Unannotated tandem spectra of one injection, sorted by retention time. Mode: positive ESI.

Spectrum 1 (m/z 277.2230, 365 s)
(67.057 0.141)
(77.042 0.412)
(79.059 0.443)
(81.074 0.161)
(91.057 1.000)
(93.073 0.432)
(95.087 0.228)
(105.071 0.208)
(106.074 0.138)
(107.093 0.182)
(119.089 0.219)
(131.089 0.199)
(132.909 0.280)
(133.916 0.395)
(149.913 0.236)
(150.917 0.292)
(157.105 0.213)
(167.916 0.188)
(179.111 0.838)
(202.050 0.170)
(206.099 0.156)
(235.177 0.406)

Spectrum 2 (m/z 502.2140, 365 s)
(99.047 0.205)
(112.053 0.306)
(132.087 0.431)
(143.081 0.166)
(168.003 0.190)
(174.130 0.128)
(193.126 0.183)
(207.142 0.123)
(217.204 0.092)
(235.137 0.183)
(250.077 0.198)
(291.119 0.147)
(301.225 0.133)
(305.139 0.212)
(308.096 0.084)
(317.213 0.082)
(319.229 0.212)
(335.226 1.000)
(337.147 0.104)
(405.199 0.195)
(406.770 0.108)
(426.805 0.089)

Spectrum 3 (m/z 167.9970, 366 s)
(65.042 0.045)
(77.042 0.123)
(80.052 0.091)
(90.039 0.055)
(91.045 0.028)
(92.053 0.089)
(106.999 0.022)
(108.006 0.177)
(109.014 0.365)
(110.021 0.122)
(124.025 0.193)
(134.010 0.049)
(135.018 1.000)
(136.024 0.354)
(137.014 0.036)
(138.020 0.026)
(167.999 0.162)

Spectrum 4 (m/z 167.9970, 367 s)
(81.992 0.045)
(90.037 0.038)
(91.045 0.029)
(92.052 0.041)
(97.017 0.024)
(108.005 0.177)
(109.014 0.302)
(110.022 0.107)
(124.024 0.178)
(134.009 0.059)
(135.018 1.000)
(136.024 0.361)
(137.012 0.029)
(167.998 0.221)

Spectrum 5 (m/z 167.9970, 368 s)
(65.045 0.054)
(77.043 0.187)
(78.045 0.048)
(80.053 0.126)
(81.991 0.054)
(90.036 0.032)
(90.043 0.031)
(91.038 0.065)
(92.053 0.134)
(108.001 0.057)
(108.009 0.180)
(109.013 0.301)
(110.021 0.069)
(124.024 0.320)
(128.063 0.040)
(134.011 0.041)
(135.018 1.000)
(136.025 0.458)
(137.011 0.065)
(137.022 0.042)
(138.020 0.046)
(167.996 0.251)

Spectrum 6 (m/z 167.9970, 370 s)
(72.047 0.078)
(77.043 0.073)
(78.040 0.041)
(80.053 0.148)
(92.052 0.123)
(107.000 0.081)
(108.010 0.110)
(109.014 0.404)
(110.020 0.077)
(115.060 0.041)
(124.025 0.244)
(125.033 0.053)
(127.054 0.059)
(134.010 0.072)
(135.017 1.000)
(136.023 0.414)
(137.023 0.083)
(138.017 0.056)
(151.061 0.053)
(157.084 0.041)
(166.072 0.043)
(167.998 0.176)

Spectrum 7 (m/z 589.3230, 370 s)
(53.005 0.016)
(95.043 0.015)
(98.036 0.014)
(111.043 0.033)
(112.052 0.059)
(127.042 0.024)
(132.084 0.018)
(142.064 0.026)
(147.122 0.021)
(155.072 0.040)
(171.066 0.039)
(174.137 0.021)
(176.025 0.015)
(234.106 0.033)
(243.128 0.048)
(259.117 0.031)
(271.048 0.022)
(287.152 0.031)
(295.132 0.016)
(469.230 0.018)
(516.771 0.022)
(589.327 1.000)

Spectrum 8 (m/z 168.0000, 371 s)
(65.045 0.051)
(66.045 0.042)
(77.039 0.086)
(78.042 0.086)
(80.052 0.120)
(81.997 0.050)
(89.039 0.044)
(90.035 0.088)
(108.007 0.223)
(109.015 0.394)
(110.004 0.067)
(124.025 0.278)
(125.033 0.048)
(126.026 0.044)
(130.055 0.051)
(135.019 1.000)
(136.021 0.131)
(136.032 0.118)
(137.005 0.067)
(167.996 0.244)

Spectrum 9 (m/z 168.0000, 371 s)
(72.048 0.065)
(77.042 0.122)
(79.056 0.055)
(80.053 0.102)
(81.988 0.057)
(90.028 0.400)
(90.042 0.057)
(91.042 0.114)
(92.052 0.055)
(96.964 0.159)
(108.003 0.055)
(109.015 0.659)
(110.019 0.072)
(124.025 0.082)
(128.055 0.060)
(134.006 0.134)
(135.019 1.000)
(136.025 0.448)
(140.056 0.072)
(141.069 0.065)
(150.037 0.082)

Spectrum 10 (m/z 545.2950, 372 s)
(83.008 0.063)
(96.059 0.030)
(98.038 0.023)
(111.035 0.052)
(111.047 0.020)
(112.050 0.026)
(123.077 0.029)
(127.040 0.153)
(142.065 0.042)
(185.094 0.022)
(186.094 0.044)
(198.137 0.031)
(217.114 0.025)
(277.088 0.029)
(307.106 0.022)
(423.223 0.022)
(441.223 0.045)
(504.052 0.022)
(518.258 0.023)
(527.375 0.026)
(534.399 0.049)
(545.295 1.000)

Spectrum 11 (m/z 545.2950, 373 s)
(83.015 0.014)
(95.020 0.013)
(98.035 0.043)
(111.043 0.024)
(112.053 0.028)
(127.039 0.061)
(129.073 0.020)
(142.063 0.017)
(144.092 0.016)
(156.083 0.038)
(174.137 0.051)
(175.134 0.026)
(215.091 0.055)
(231.927 0.023)
(243.120 0.026)
(339.087 0.017)
(349.172 0.052)
(351.191 0.017)
(372.241 0.019)
(441.234 0.019)
(512.344 0.014)
(545.298 1.000)

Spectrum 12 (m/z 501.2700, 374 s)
(98.034 0.090)
(111.045 0.034)
(112.053 0.060)
(123.126 0.129)
(132.084 0.095)
(142.070 0.040)
(155.070 0.084)
(157.085 0.099)
(169.100 0.036)
(171.071 0.055)
(174.145 0.048)
(194.144 0.038)
(199.102 0.091)
(199.141 0.083)
(210.064 0.035)
(211.123 0.046)
(297.046 0.034)
(305.141 0.084)
(359.195 0.050)
(380.133 0.038)
(398.224 0.039)
(501.269 1.000)

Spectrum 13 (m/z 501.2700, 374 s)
(98.035 0.028)
(132.091 0.032)
(145.113 0.039)
(174.134 0.050)
(199.104 0.042)
(210.960 0.029)
(211.052 0.026)
(214.155 0.044)
(279.097 0.035)
(305.151 0.031)
(309.140 0.038)
(324.148 0.037)
(331.015 0.028)
(335.161 0.064)
(339.234 0.032)
(356.309 0.029)
(378.231 0.038)
(381.107 0.043)
(397.211 0.057)
(409.796 0.040)
(473.228 0.029)
(501.271 1.000)

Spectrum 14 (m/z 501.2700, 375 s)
(83.015 0.071)
(111.089 0.033)
(124.091 0.030)
(143.000 0.030)
(157.095 0.029)
(171.064 0.056)
(174.134 0.076)
(175.136 0.083)
(189.054 0.042)
(199.100 0.077)
(263.116 0.029)
(266.968 0.030)
(273.176 0.040)
(305.143 0.154)
(309.131 0.032)
(373.871 0.051)
(407.796 0.043)
(415.176 0.031)
(415.198 0.029)
(425.133 0.047)
(425.806 0.046)
(501.271 1.000)

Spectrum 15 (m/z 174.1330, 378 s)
(77.040 0.055)
(79.058 0.221)
(91.058 0.215)
(92.060 0.088)
(97.053 0.083)
(103.062 0.053)
(109.049 0.083)
(115.057 0.191)
(116.066 0.077)
(117.061 0.149)
(118.068 0.290)
(128.067 0.070)
(130.069 0.408)
(131.053 0.070)
(132.089 0.055)
(141.069 0.064)
(143.074 0.103)
(144.083 1.000)
(157.093 0.066)
(158.099 0.107)
(169.099 0.094)
(171.128 0.055)

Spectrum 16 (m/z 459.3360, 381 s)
(83.086 0.333)
(89.062 0.400)
(93.066 0.500)
(105.075 0.611)
(116.054 1.000)
(129.071 0.311)
(132.084 0.656)
(135.081 0.544)
(135.090 0.311)
(136.027 0.378)
(145.102 0.522)
(167.085 0.433)
(173.096 0.478)
(174.136 0.855)
(197.076 0.322)
(208.050 0.789)
(215.950 0.389)
(254.157 0.367)
(267.153 0.522)
(300.207 0.411)
(356.207 0.411)
(387.286 0.344)

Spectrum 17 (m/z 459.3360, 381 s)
(63.886 0.059)
(128.991 0.066)
(167.995 0.083)
(215.167 0.052)
(240.176 0.071)
(243.129 0.095)
(247.149 0.059)
(267.159 0.218)
(272.708 0.073)
(312.235 0.057)
(315.693 0.061)
(335.090 0.054)
(338.068 0.052)
(343.214 0.061)
(347.657 0.050)
(351.080 0.104)
(360.162 0.050)
(389.222 0.059)
(390.202 0.073)
(419.277 0.050)
(424.806 0.059)
(459.339 1.000)

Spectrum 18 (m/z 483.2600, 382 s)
(55.019 0.039)
(95.094 0.027)
(97.029 0.079)
(107.088 0.033)
(111.043 0.062)
(127.043 0.075)
(133.105 0.034)
(155.893 0.027)
(169.992 0.037)
(171.000 0.041)
(199.104 0.108)
(199.168 0.032)
(206.104 0.031)
(215.095 0.121)
(227.207 0.036)
(229.974 0.032)
(296.003 0.031)
(371.134 0.059)
(409.798 0.040)
(411.165 0.055)
(467.176 0.063)
(483.256 1.000)

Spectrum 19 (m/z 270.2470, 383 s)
(67.057 0.027)
(70.069 0.079)
(73.034 0.036)
(77.043 0.047)
(79.055 0.028)
(81.073 0.049)
(83.087 0.053)
(88.079 1.000)
(93.075 0.065)
(95.091 0.190)
(109.013 0.029)
(115.061 0.041)
(121.083 0.027)
(145.105 0.118)
(171.120 0.029)
(200.148 0.027)
(211.092 0.027)
(213.130 0.033)
(228.235 0.034)
(239.044 0.045)
(245.138 0.027)
(264.178 0.058)

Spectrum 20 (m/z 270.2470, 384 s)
(69.074 0.039)
(70.071 0.119)
(79.060 0.142)
(81.075 0.082)
(85.111 0.039)
(88.079 1.000)
(91.056 0.046)
(93.074 0.071)
(95.088 0.096)
(104.060 0.054)
(106.067 0.038)
(107.089 0.140)
(111.076 0.083)
(121.104 0.071)
(132.092 0.082)
(135.116 0.039)
(162.064 0.067)
(180.083 0.053)
(191.082 0.044)
(195.108 0.043)
(198.929 0.069)
(207.076 0.046)

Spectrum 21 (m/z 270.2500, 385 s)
(72.048 0.034)
(78.044 0.045)
(79.059 0.022)
(81.075 0.025)
(83.091 0.132)
(88.079 1.000)
(89.086 0.022)
(93.079 0.022)
(95.090 0.132)
(105.072 0.075)
(107.089 0.022)
(108.093 0.021)
(109.104 0.043)
(110.109 0.028)
(113.059 0.022)
(123.099 0.022)
(127.076 0.033)
(131.056 0.025)
(150.084 0.022)
(155.088 0.021)
(213.119 0.031)
(232.134 0.022)

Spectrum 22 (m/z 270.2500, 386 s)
(55.058 0.082)
(81.074 0.254)
(83.088 0.159)
(88.078 1.000)
(91.054 0.054)
(93.061 0.082)
(93.073 0.098)
(95.088 0.245)
(97.104 0.074)
(101.067 0.057)
(117.066 0.047)
(121.099 0.047)
(141.065 0.082)
(156.083 0.062)
(160.083 0.142)
(183.075 0.152)
(183.123 0.051)
(183.177 0.054)
(186.138 0.069)
(189.092 0.074)
(254.143 0.051)
(256.063 0.051)

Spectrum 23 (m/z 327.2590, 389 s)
(85.031 0.044)
(87.051 0.040)
(106.055 0.037)
(107.092 0.038)
(123.014 0.052)
(129.074 0.068)
(158.106 0.112)
(198.937 0.059)
(209.878 1.000)
(210.874 0.081)
(210.887 0.134)
(211.873 0.247)
(212.057 0.049)
(216.947 0.085)
(227.889 0.471)
(228.886 0.255)
(229.885 0.131)
(245.900 0.071)
(271.134 0.037)
(301.160 0.043)
(306.725 0.040)
(311.264 0.046)

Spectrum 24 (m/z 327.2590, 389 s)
(85.064 0.051)
(91.968 0.024)
(103.061 0.027)
(128.011 0.032)
(136.067 0.028)
(138.957 0.101)
(142.067 0.024)
(145.065 0.063)
(152.067 0.032)
(158.102 0.058)
(174.136 0.030)
(187.081 0.027)
(200.140 0.038)
(202.081 0.054)
(209.880 1.000)
(210.881 0.206)
(211.881 0.114)
(224.743 0.025)
(225.889 0.032)
(227.891 0.305)
(227.988 0.035)
(231.094 0.039)

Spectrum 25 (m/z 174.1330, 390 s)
(76.030 0.051)
(77.039 0.049)
(89.044 0.057)
(90.047 0.049)
(91.057 0.204)
(94.069 0.105)
(103.066 0.051)
(105.069 0.051)
(106.064 0.210)
(106.075 0.046)
(115.057 0.164)
(117.060 0.275)
(128.048 0.051)
(130.069 0.185)
(132.085 0.091)
(141.074 0.051)
(143.081 0.055)
(144.086 1.000)
(145.092 0.251)
(157.112 0.057)
(158.098 0.199)
(159.106 0.047)

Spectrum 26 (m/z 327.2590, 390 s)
(88.025 0.027)
(88.078 0.043)
(94.069 0.025)
(106.062 0.036)
(158.104 0.025)
(159.107 0.026)
(169.092 0.025)
(177.102 0.026)
(184.127 0.043)
(198.133 0.027)
(207.899 0.025)
(209.878 1.000)
(210.884 0.282)
(211.878 0.074)
(222.012 0.113)
(226.932 0.025)
(227.891 0.385)
(228.894 0.027)
(245.900 0.063)
(246.904 0.031)
(255.165 0.026)
(301.180 0.049)

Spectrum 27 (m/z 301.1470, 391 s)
(108.006 0.244)
(110.009 0.033)
(122.009 0.250)
(123.011 0.081)
(135.020 0.113)
(138.977 0.102)
(140.987 0.055)
(145.093 0.032)
(164.145 0.248)
(164.975 0.036)
(165.982 1.000)
(165.999 0.151)
(166.991 0.225)
(180.924 0.036)
(194.918 0.036)
(202.871 0.034)
(224.049 0.056)
(225.044 0.046)
(256.268 0.081)
(268.023 0.109)
(269.022 0.058)
(296.163 0.044)

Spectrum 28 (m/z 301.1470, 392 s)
(94.999 0.039)
(102.035 0.092)
(108.006 0.202)
(109.001 0.024)
(122.010 0.094)
(122.023 0.025)
(123.015 0.066)
(127.060 0.031)
(133.007 0.029)
(135.018 0.064)
(138.970 0.078)
(141.071 0.026)
(165.982 1.000)
(166.102 0.040)
(166.986 0.268)
(167.981 0.173)
(168.975 0.032)
(168.986 0.105)
(224.050 0.070)
(225.052 0.116)
(267.017 0.062)
(268.010 0.048)

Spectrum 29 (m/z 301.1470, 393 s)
(90.038 0.046)
(91.046 0.024)
(102.037 0.062)
(108.007 0.200)
(109.014 0.029)
(122.011 0.207)
(123.014 0.031)
(138.969 0.071)
(165.983 1.000)
(166.989 0.201)
(167.979 0.034)
(185.148 0.037)
(198.040 0.028)
(209.876 0.029)
(224.047 0.037)
(227.897 0.031)
(267.011 0.062)
(268.021 0.029)

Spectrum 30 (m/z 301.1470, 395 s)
(95.001 0.021)
(102.037 0.099)
(107.999 0.047)
(108.007 0.188)
(122.010 0.297)
(123.018 0.028)
(133.003 0.029)
(135.017 0.074)
(138.974 0.046)
(164.972 0.027)
(165.983 1.000)
(166.989 0.239)
(167.979 0.093)
(168.989 0.026)
(173.029 0.028)
(180.080 0.024)
(180.133 0.024)
(197.949 0.024)
(198.038 0.051)
(225.086 0.042)
(267.014 0.029)
(268.016 0.029)

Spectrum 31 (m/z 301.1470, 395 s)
(108.006 0.124)
(109.004 0.065)
(122.008 0.125)
(123.011 0.091)
(135.009 0.021)
(135.020 0.042)
(138.974 0.139)
(139.980 0.025)
(165.983 1.000)
(166.989 0.285)
(167.976 0.043)
(197.955 0.039)
(224.046 0.031)
(243.094 0.022)
(269.010 0.054)

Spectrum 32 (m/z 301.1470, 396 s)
(102.037 0.056)
(103.044 0.047)
(108.008 0.197)
(109.013 0.036)
(122.012 0.179)
(135.014 0.093)
(138.970 0.033)
(139.964 0.031)
(140.965 0.031)
(165.983 1.000)
(166.990 0.269)
(167.979 0.086)
(167.994 0.053)
(191.060 0.028)
(196.122 0.053)
(200.937 0.115)
(242.017 0.030)
(251.990 0.037)
(267.013 0.108)
(268.026 0.038)
(269.026 0.047)
(283.197 0.096)

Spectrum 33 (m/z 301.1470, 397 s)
(102.036 0.067)
(108.007 0.133)
(111.047 0.051)
(116.031 0.066)
(117.051 0.080)
(122.009 0.396)
(122.033 0.046)
(131.083 0.098)
(138.969 0.080)
(165.985 1.000)
(166.993 0.236)
(171.026 0.053)
(177.045 0.045)
(182.920 0.053)
(199.131 0.051)
(202.930 0.065)
(256.269 0.046)
(267.014 0.053)
(267.029 0.069)
(268.022 0.067)
(269.023 0.048)
(285.148 0.049)

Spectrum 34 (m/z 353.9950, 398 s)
(72.084 0.083)
(88.025 1.000)
(89.027 0.061)
(112.980 0.154)
(114.045 0.097)
(116.056 0.645)
(116.921 0.182)
(129.014 0.081)
(137.882 0.073)
(144.953 0.562)
(145.022 0.072)
(145.960 0.261)
(146.949 0.328)
(162.964 0.078)
(171.981 0.110)
(172.983 0.512)
(173.991 0.175)
(174.982 0.247)
(175.987 0.137)
(190.990 0.059)
(206.973 0.105)
(263.012 0.080)

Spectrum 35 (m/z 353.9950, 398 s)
(59.994 0.084)
(88.024 1.000)
(89.029 0.049)
(100.978 0.058)
(112.978 0.104)
(114.040 0.057)
(114.976 0.046)
(116.057 0.692)
(116.921 0.089)
(117.060 0.085)
(144.953 0.416)
(145.960 0.209)
(146.947 0.186)
(147.958 0.128)
(171.977 0.197)
(172.985 0.351)
(173.994 0.163)
(174.980 0.183)
(175.988 0.077)
(176.994 0.049)
(208.967 0.050)
(297.152 0.046)

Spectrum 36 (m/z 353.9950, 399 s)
(59.994 0.065)
(88.026 1.000)
(112.982 0.080)
(114.041 0.091)
(116.056 0.739)
(116.924 0.098)
(118.055 0.059)
(118.918 0.060)
(143.944 0.051)
(144.952 0.446)
(145.960 0.229)
(146.952 0.201)
(147.957 0.074)
(162.966 0.071)
(171.975 0.062)
(172.984 0.438)
(173.993 0.199)
(174.980 0.132)
(174.997 0.053)
(206.975 0.091)
(217.968 0.056)
(219.979 0.078)

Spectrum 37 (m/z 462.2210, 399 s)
(81.072 0.124)
(83.052 0.152)
(88.023 0.299)
(91.058 0.145)
(93.074 0.078)
(97.069 0.134)
(105.073 0.102)
(116.055 0.531)
(119.088 0.145)
(119.975 0.075)
(135.019 0.117)
(136.029 0.088)
(153.129 0.136)
(167.998 1.000)
(181.004 0.076)
(185.059 0.076)
(250.076 0.184)
(259.124 0.090)
(291.900 0.109)
(338.835 0.095)
(391.871 0.107)
(420.921 0.152)

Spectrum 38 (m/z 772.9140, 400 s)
(88.025 0.143)
(116.056 0.472)
(271.898 0.065)
(322.017 0.254)
(323.936 0.079)
(324.016 0.108)
(326.942 0.066)
(334.837 0.084)
(387.883 0.306)
(389.880 0.603)
(390.883 0.084)
(391.879 0.132)
(416.925 0.535)
(417.924 0.081)
(418.920 1.000)
(419.923 0.100)
(420.917 0.146)
(436.923 0.074)
(496.016 0.110)
(498.009 0.286)
(559.954 0.070)
(561.952 0.193)

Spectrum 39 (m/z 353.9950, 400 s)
(72.084 0.047)
(88.025 1.000)
(112.984 0.054)
(114.039 0.059)
(116.057 0.738)
(116.921 0.080)
(117.058 0.071)
(129.012 0.052)
(144.953 0.544)
(145.961 0.207)
(146.951 0.203)
(147.956 0.180)
(169.963 0.045)
(171.976 0.060)
(172.986 0.410)
(173.995 0.204)
(174.982 0.113)
(175.003 0.038)
(175.989 0.056)
(176.926 0.037)
(192.003 0.049)
(206.974 0.042)

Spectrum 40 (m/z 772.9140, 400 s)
(88.025 0.146)
(116.056 0.479)
(290.044 0.052)
(322.019 0.208)
(324.014 0.095)
(325.939 0.063)
(332.842 0.066)
(334.837 0.106)
(387.884 0.217)
(389.880 0.623)
(390.880 0.054)
(416.924 0.433)
(417.925 0.112)
(418.920 1.000)
(419.928 0.101)
(420.915 0.130)
(436.931 0.088)
(496.011 0.158)
(498.004 0.242)
(500.004 0.070)
(559.959 0.103)
(561.951 0.293)

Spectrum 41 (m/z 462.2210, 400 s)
(88.026 0.090)
(91.056 0.132)
(93.070 0.095)
(95.088 0.279)
(109.109 0.082)
(116.057 0.629)
(118.050 0.111)
(124.025 0.091)
(145.104 0.090)
(153.130 0.102)
(165.129 0.088)
(167.999 1.000)
(168.999 0.091)
(181.085 0.101)
(231.089 0.173)
(249.221 0.100)
(250.082 0.205)
(251.081 0.081)
(273.895 0.129)
(278.828 0.170)
(336.833 0.209)
(391.861 0.118)

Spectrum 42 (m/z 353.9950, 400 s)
(72.086 0.097)
(88.024 1.000)
(89.030 0.089)
(112.982 0.049)
(114.041 0.072)
(114.976 0.052)
(116.056 0.611)
(116.923 0.045)
(129.012 0.055)
(143.939 0.054)
(144.952 0.402)
(145.962 0.167)
(146.948 0.170)
(162.965 0.045)
(171.976 0.079)
(172.985 0.463)
(173.990 0.143)
(174.979 0.088)
(175.980 0.075)
(190.998 0.053)
(206.975 0.055)
(229.043 0.044)

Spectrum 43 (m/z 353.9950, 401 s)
(59.994 0.123)
(79.057 0.087)
(88.024 1.000)
(96.086 0.057)
(112.979 0.054)
(114.041 0.080)
(116.056 0.709)
(117.060 0.071)
(117.929 0.124)
(118.906 0.082)
(144.953 0.559)
(145.963 0.225)
(146.948 0.138)
(146.966 0.067)
(169.961 0.068)
(171.979 0.078)
(172.984 0.348)
(173.991 0.192)
(174.984 0.097)
(178.925 0.064)
(206.974 0.085)
(261.012 0.109)

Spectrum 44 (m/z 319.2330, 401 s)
(65.039 0.022)
(69.074 0.034)
(72.089 0.021)
(88.026 0.200)
(102.046 0.030)
(105.077 0.024)
(114.049 0.132)
(115.054 0.038)
(116.056 0.258)
(117.057 0.023)
(122.934 0.032)
(131.053 0.092)
(132.060 0.160)
(143.046 0.034)
(152.060 0.022)
(159.051 0.038)
(160.055 1.000)
(161.058 0.076)
(181.104 0.055)
(261.222 0.026)
(270.215 0.022)
(277.788 0.037)

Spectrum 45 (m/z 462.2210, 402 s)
(67.059 0.089)
(88.025 0.144)
(91.059 0.074)
(95.059 0.075)
(95.090 0.369)
(105.074 0.122)
(106.070 0.078)
(116.052 0.200)
(117.070 0.077)
(136.020 0.142)
(147.104 0.099)
(151.062 0.126)
(161.139 0.123)
(167.996 1.000)
(250.086 0.078)
(251.088 0.123)
(272.894 0.114)
(285.209 0.116)
(289.171 0.088)
(327.956 0.122)
(336.847 0.089)
(420.923 0.075)

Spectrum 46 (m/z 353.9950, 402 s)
(59.992 0.073)
(86.101 0.058)
(88.025 1.000)
(100.083 0.062)
(112.982 0.261)
(114.042 0.073)
(114.995 0.144)
(116.055 0.844)
(117.942 0.085)
(144.955 0.385)
(145.961 0.103)
(146.949 0.438)
(147.959 0.077)
(158.102 0.077)
(172.986 0.683)
(173.992 0.188)
(174.984 0.151)
(175.988 0.144)
(206.975 0.077)
(210.894 0.063)
(211.884 0.193)
(261.009 0.120)

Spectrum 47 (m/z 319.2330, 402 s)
(59.994 0.049)
(81.072 0.024)
(88.025 0.378)
(90.017 0.025)
(103.059 0.039)
(114.050 0.235)
(116.057 0.666)
(131.050 0.139)
(132.051 0.025)
(147.042 0.032)
(148.018 0.057)
(148.034 0.033)
(153.053 0.034)
(159.045 0.046)
(160.056 1.000)
(161.060 0.141)
(231.088 0.040)
(249.169 0.024)
(258.889 0.037)
(260.876 0.037)
(261.144 0.024)
(273.097 0.027)

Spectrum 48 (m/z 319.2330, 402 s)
(59.994 0.056)
(78.982 0.049)
(82.074 0.037)
(88.027 0.860)
(89.019 0.097)
(93.072 0.061)
(95.083 0.072)
(103.055 0.045)
(114.049 0.331)
(116.056 1.000)
(116.939 0.034)
(117.056 0.069)
(129.072 0.044)
(131.054 0.066)
(132.061 0.059)
(144.086 0.029)
(148.022 0.073)
(159.048 0.039)
(160.057 0.908)
(161.060 0.105)
(165.090 0.089)
(210.965 0.047)

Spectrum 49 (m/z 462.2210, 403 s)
(81.073 0.196)
(88.024 0.196)
(91.058 0.191)
(93.072 0.219)
(111.046 0.139)
(116.058 0.129)
(135.018 0.127)
(136.025 0.124)
(167.988 0.213)
(167.999 1.000)
(194.028 0.137)
(199.094 0.186)
(232.027 0.111)
(250.087 0.196)
(270.869 0.204)
(271.868 0.116)
(276.816 0.258)
(277.230 0.129)
(335.829 0.387)
(385.275 0.116)
(391.876 0.196)
(411.828 0.181)

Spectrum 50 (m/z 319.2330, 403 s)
(88.025 0.474)
(90.024 0.028)
(91.053 0.030)
(108.092 0.040)
(114.048 0.239)
(115.058 0.024)
(116.057 1.000)
(117.060 0.051)
(143.860 0.027)
(148.026 0.028)
(150.100 0.030)
(160.056 0.478)
(161.064 0.044)
(175.039 0.036)
(187.141 0.022)
(303.173 0.024)

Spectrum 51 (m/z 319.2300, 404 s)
(59.990 0.023)
(65.040 0.027)
(72.085 0.033)
(77.044 0.030)
(79.052 0.023)
(88.025 0.726)
(105.071 0.042)
(107.050 0.034)
(114.050 0.116)
(116.056 1.000)
(117.060 0.043)
(131.052 0.077)
(132.061 0.027)
(134.119 0.027)
(136.073 0.032)
(144.103 0.026)
(148.028 0.070)
(160.059 0.201)
(161.059 0.025)
(183.054 0.024)
(236.937 0.025)
(287.179 0.026)

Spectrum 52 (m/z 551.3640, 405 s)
(87.046 0.010)
(91.058 0.010)
(112.056 0.020)
(125.058 0.018)
(139.076 0.011)
(141.058 0.017)
(155.070 0.021)
(156.080 0.020)
(168.000 0.011)
(171.067 0.011)
(172.114 0.011)
(183.127 0.014)
(199.099 0.017)
(246.122 0.012)
(259.112 0.029)
(287.152 0.023)
(327.135 0.010)
(420.290 0.018)
(465.257 0.117)
(466.262 0.010)
(468.915 0.011)
(551.363 1.000)

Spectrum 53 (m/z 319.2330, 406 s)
(81.076 0.051)
(88.024 0.265)
(106.092 0.049)
(108.922 0.040)
(109.107 0.049)
(114.050 0.044)
(116.056 1.000)
(116.953 0.068)
(122.079 0.051)
(135.120 0.044)
(136.067 0.045)
(139.884 0.113)
(146.912 0.040)
(157.087 0.073)
(160.062 0.405)
(165.093 0.040)
(192.872 0.045)
(222.873 0.045)
(229.979 0.042)
(289.095 0.042)
(289.178 0.068)
(315.200 0.042)

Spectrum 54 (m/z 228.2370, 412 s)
(57.075 0.097)
(66.049 0.043)
(67.058 0.040)
(72.046 0.230)
(81.075 0.052)
(85.104 0.040)
(87.072 0.139)
(100.078 0.198)
(102.092 0.139)
(107.065 0.043)
(107.094 0.045)
(115.058 0.054)
(116.111 0.140)
(130.125 0.090)
(132.087 0.042)
(149.076 0.049)
(155.082 0.047)
(156.086 0.040)
(173.224 0.078)
(182.931 0.040)
(184.119 0.043)
(228.239 1.000)

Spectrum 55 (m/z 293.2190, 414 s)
(67.057 0.167)
(77.042 0.350)
(79.057 0.493)
(81.037 0.379)
(81.073 0.397)
(91.057 1.000)
(93.073 0.463)
(95.053 0.234)
(95.090 0.410)
(103.058 0.104)
(105.074 0.443)
(107.052 0.394)
(107.088 0.205)
(115.054 0.086)
(117.073 0.276)
(119.090 0.105)
(121.070 0.086)
(123.085 0.173)
(129.073 0.089)
(131.089 0.281)
(135.123 0.086)
(141.075 0.128)

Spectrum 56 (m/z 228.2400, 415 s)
(72.049 0.365)
(83.092 0.037)
(86.062 0.039)
(87.070 0.065)
(91.061 0.143)
(95.089 0.185)
(96.095 0.033)
(99.087 0.033)
(100.076 0.326)
(100.936 0.034)
(102.094 0.148)
(116.110 0.101)
(116.117 0.039)
(129.063 0.039)
(129.075 0.033)
(130.126 0.044)
(144.094 0.049)
(148.093 0.143)
(159.104 0.033)
(183.078 0.166)
(188.163 0.036)
(228.239 1.000)

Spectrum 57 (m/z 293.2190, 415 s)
(67.058 0.159)
(77.042 0.375)
(79.058 0.514)
(81.037 0.452)
(81.073 0.417)
(91.058 1.000)
(93.074 0.565)
(95.053 0.297)
(95.089 0.534)
(105.074 0.602)
(107.052 0.460)
(107.089 0.229)
(115.058 0.120)
(117.074 0.308)
(119.089 0.172)
(121.068 0.145)
(123.084 0.142)
(129.075 0.133)
(131.090 0.168)
(133.105 0.148)
(135.120 0.113)
(141.075 0.097)

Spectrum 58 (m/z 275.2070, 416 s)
(77.043 0.289)
(79.057 0.208)
(80.063 0.089)
(91.057 1.000)
(92.061 0.088)
(93.074 0.559)
(95.090 0.134)
(105.074 0.388)
(107.090 0.154)
(109.061 0.116)
(115.056 0.086)
(117.071 0.213)
(119.090 0.098)
(131.090 0.246)
(132.897 0.098)
(132.908 0.182)
(133.101 0.231)
(133.919 0.226)
(149.913 0.177)
(150.919 0.302)
(151.915 0.096)
(165.147 0.086)

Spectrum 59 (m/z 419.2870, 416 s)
(91.058 1.000)
(92.063 0.080)
(184.954 0.139)
(186.954 0.021)
(193.092 0.035)
(202.969 0.027)
(256.024 0.029)
(293.142 0.047)
(332.168 0.022)
(333.169 0.037)
(380.066 0.053)
(419.283 0.733)

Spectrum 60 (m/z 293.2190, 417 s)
(67.057 0.190)
(77.043 0.366)
(79.057 0.468)
(81.038 0.402)
(81.073 0.348)
(91.058 1.000)
(93.074 0.540)
(95.014 0.152)
(95.052 0.278)
(95.088 0.459)
(105.074 0.572)
(107.053 0.451)
(107.089 0.211)
(117.074 0.250)
(119.088 0.146)
(123.086 0.121)
(129.074 0.118)
(131.090 0.224)
(133.104 0.173)
(141.074 0.120)
(145.069 0.087)
(145.106 0.107)

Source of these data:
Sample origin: Gaeumannomyces graminis
Instrument: Xevo G2 Q-Tof
Preparation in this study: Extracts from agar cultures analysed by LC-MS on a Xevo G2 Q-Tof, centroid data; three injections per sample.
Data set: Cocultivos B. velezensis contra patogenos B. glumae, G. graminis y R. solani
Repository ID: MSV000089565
